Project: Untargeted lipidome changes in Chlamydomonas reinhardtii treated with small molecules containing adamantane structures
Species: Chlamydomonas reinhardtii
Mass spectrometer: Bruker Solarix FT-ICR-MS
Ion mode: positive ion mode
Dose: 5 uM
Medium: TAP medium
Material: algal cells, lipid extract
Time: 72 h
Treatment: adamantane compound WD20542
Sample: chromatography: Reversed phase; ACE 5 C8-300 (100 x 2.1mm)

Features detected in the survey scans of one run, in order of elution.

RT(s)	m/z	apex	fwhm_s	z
1356	1196.774	4.0e6	11	1
1356	1578.992	3.8e6	11	1
1356	765.524	3.3e6	10	-
1356	769.555	2.9e6	19	1
1356	1195.679	2.6e6	12	-
1356	784.457	2.5e6	25	1
1356	1584.968	2.4e6	9	1
1357	836.509	7.7e6	8	-
1357	1944.631	2.8e6	17	-
1357	1194.495	2.7e6	13	1
1357	794.521	1.9e6	21	-
1358	1927.909	4.3e6	20	-
1358	771.457	3.4e6	13	-
1358	836.453	3.4e6	11	-
1358	1678.792	2.1e6	12	-
1358	746.431	1.9e6	19	1
1358	785.576	2.2e6	7	-
1359	383.253	4.5e6	7	2
1359	1927.885	4.5e6	17	-
1359	807.521	4.1e6	11	-
1359	1514.538	4.0e6	9	1
1359	383.296	3.6e6	12	2
1359	587.455	3.0e6	13	-
1359	1516.810	2.7e6	5	-
1359	383.770	2.3e6	10	-
1359	255.513	2.0e6	7	3
1360	909.279	4.1e6	35	1
1360	834.562	4.0e6	9	1
1360	1816.774	3.0e6	9	1
1360	255.502	2.7e6	11	3
1360	1655.408	2.5e6	10	1
1360	784.505	2.4e6	14	1
1360	1519.932	2.4e6	12	1
1360	1655.813	6.2e6	11	1
1360	730.541	6.1e6	15	-
1360	834.585	3.1e6	6	1
1360	1655.695	3.0e6	8	1
1360	1923.745	2.8e6	17	-
1360	790.546	2.6e6	7	-
1360	1813.766	2.1e6	7	-
1360	454.736	2.0e6	7	-
1360	392.264	1.9e6	11	-
1361	781.521	4.6e6	9	-
1361	807.550	4.0e6	13	1
1361	587.440	2.5e6	11	-
1362	1528.969	5.1e6	8	1
1362	771.437	2.4e6	5	-
1362	748.511	8.2e6	17	-
1362	763.493	4.8e6	12	-
1362	726.510	4.5e6	19	1
1362	748.446	4.4e6	16	1
1362	591.486	3.7e6	11	1
1362	591.470	3.7e6	8	-
1362	730.499	2.1e6	14	-
1362	1542.951	2.1e6	9	1
1363	1669.806	6.4e6	9	1
1363	750.531	2.2e6	10	-
1363	1669.678	2.1e6	5	1
1363	1196.695	2.0e6	15	-
1363	763.380	2.0e6	11	-
1363	790.558	1.9e6	13	-
1364	792.575	5.0e6	35	-
1364	780.401	4.3e6	10	1
1364	780.452	3.5e6	7	1
1364	731.545	2.9e6	16	-
1364	390.237	2.5e6	10	-
1364	1123.658	1.9e6	27	-
1364	763.447	3.6e6	7	-
1365	780.517	7.2e6	11	-
1365	1669.393	2.4e6	11	1
1365	746.490	2.2e6	5	-
1366	763.469	4.1e6	13	-
1366	774.522	3.5e6	19	-
1366	749.509	3.2e6	7	-
1366	926.463	2.0e6	7	-
1366	925.498	5.0e6	17	-
1366	774.454	2.1e6	17	1
1366	764.381	1.9e6	9	-
1367	923.484	2.9e6	19	-
1367	775.550	2.0e6	11	-
1367	645.747	2.0e6	3	-
1368	794.590	3.0e6	31	-
1368	925.460	2.9e6	7	-
1368	1817.753	2.1e6	5	-
1368	730.521	2.3e6	9	1
1369	1940.415	4.5e6	17	-
1369	744.541	3.3e6	11	-
1369	955.507	2.9e6	19	-
1369	925.410	2.9e6	15	1
1369	924.487	2.3e6	16	-
1369	775.526	2.2e6	15	-
1370	1652.000	2.1e6	7	-
1371	926.502	3.6e6	17	-
1371	792.538	3.5e6	17	1
1371	810.587	2.1e6	33	1
1371	1650.974	1.9e6	11	-
1372	967.543	3.1e6	34	-
1372	1816.768	3.9e6	5	1
1372	965.540	2.1e6	37	-
1373	992.472	3.6e6	35	-
1373	774.545	2.5e6	8	-
1373	810.559	2.5e6	17	-
1374	384.249	7.6e6	13	2
1374	1814.707	5.9e6	11	-
1374	384.266	4.5e6	13	2
1374	1654.908	4.0e6	11	-
1374	1519.007	3.5e6	9	1
1374	809.535	2.8e6	12	1
1374	1658.822	4.2e6	10	-
1374	302.823	2.3e6	28	-
1375	1815.779	6.7e6	7	-
1375	762.485	4.8e6	10	-
1375	1651.786	3.1e6	13	1
1375	809.565	2.9e6	13	-
1375	1518.906	2.6e6	13	1
1375	646.073	1.9e6	3	-
1376	1814.298	6.2e6	20	1
1376	1651.905	7.8e6	11	1
1376	1936.256	5.6e6	26	-
1376	836.599	4.4e6	11	1
1376	645.669	2.9e6	4	-
1376	645.201	2.1e6	6	-
1376	994.472	2.0e6	33	-
1376	573.475	2.0e6	16	-
1377	910.343	7.2e6	37	-
1377	762.508	6.5e6	13	1
1377	762.462	4.3e6	11	-
1377	762.397	2.2e6	11	-
1378	1813.291	4.0e6	19	-
1378	302.489	3.4e6	27	-
1378	794.514	2.0e6	16	-
1379	454.719	5.3e6	25	-
1379	1813.706	4.4e6	7	1
1379	1562.992	2.1e6	16	-
1380	1932.078	5.1e6	26	-
1380	908.281	6.0e6	33	-
1380	302.503	2.8e6	29	3
1380	453.776	2.5e6	8	2
1381	993.473	3.4e6	33	-
1381	1735.989	3.1e6	9	1
1381	1101.505	2.5e6	41	1
1381	992.389	2.5e6	35	1
1381	1563.994	1.9e6	14	1
1381	302.538	1.9e6	36	3
1381	1719.841	5.6e6	5	-
1381	469.727	2.7e6	21	2
1381	942.519	2.6e6	26	-
1382	454.236	6.7e6	32	2
1382	939.349	6.6e6	22	1
1382	453.793	4.7e6	37	2
1382	1923.779	2.9e6	26	-
1382	801.546	2.7e6	12	-
1383	992.574	6.9e6	35	1
1383	1718.731	4.8e6	9	1
1383	1718.398	3.1e6	9	1
1384	906.473	1.9e6	20	-
1385	800.547	5.3e6	11	-
1385	800.459	2.8e6	19	-
1385	1640.908	5.5e6	11	1
1385	1641.546	5.3e6	7	1
1385	1606.849	2.9e6	14	1
1385	1641.396	2.1e6	5	2
1385	1643.911	1.9e6	9	-
1386	1640.517	3.7e6	9	-
1386	270.837	3.3e6	11	3
1386	1624.884	3.1e6	13	1
1386	2048.249	2.2e6	6	1
1386	2047.759	2.0e6	6	1
1386	833.545	1.9e6	6	-
1387	1640.790	3.5e6	9	1
1387	953.493	2.7e6	17	1
1387	1641.295	2.4e6	8	2
1387	1226.790	2.1e6	8	2
1387	1642.911	3.9e6	12	-
1387	1235.302	2.5e6	8	2
1387	270.847	2.4e6	13	3
1388	1623.878	2.5e6	11	-
1388	905.465	2.4e6	12	-
1388	1645.035	2.0e6	9	-
1388	1608.850	1.9e6	8	-
1389	406.303	5.4e6	13	2
1389	1726.834	4.3e6	7	1
1389	749.513	3.9e6	5	-
1389	270.877	2.7e6	12	3
1389	906.553	2.6e6	18	-
1389	931.529	5.6e6	17	-
1389	750.520	4.4e6	5	-
1389	732.536	2.9e6	5	1
1389	1726.476	2.2e6	11	1
1390	812.362	5.6e6	13	1
1390	310.910	2.2e6	10	3
1390	1730.059	2.2e6	11	-
1390	1654.044	1.9e6	9	2
1391	406.256	5.8e6	5	2
1391	832.542	5.8e6	11	1
1391	466.349	5.3e6	11	2
1391	905.546	5.2e6	30	-
1391	1650.020	5.2e6	10	1
1391	310.873	4.2e6	12	3
1391	768.499	3.6e6	3	-
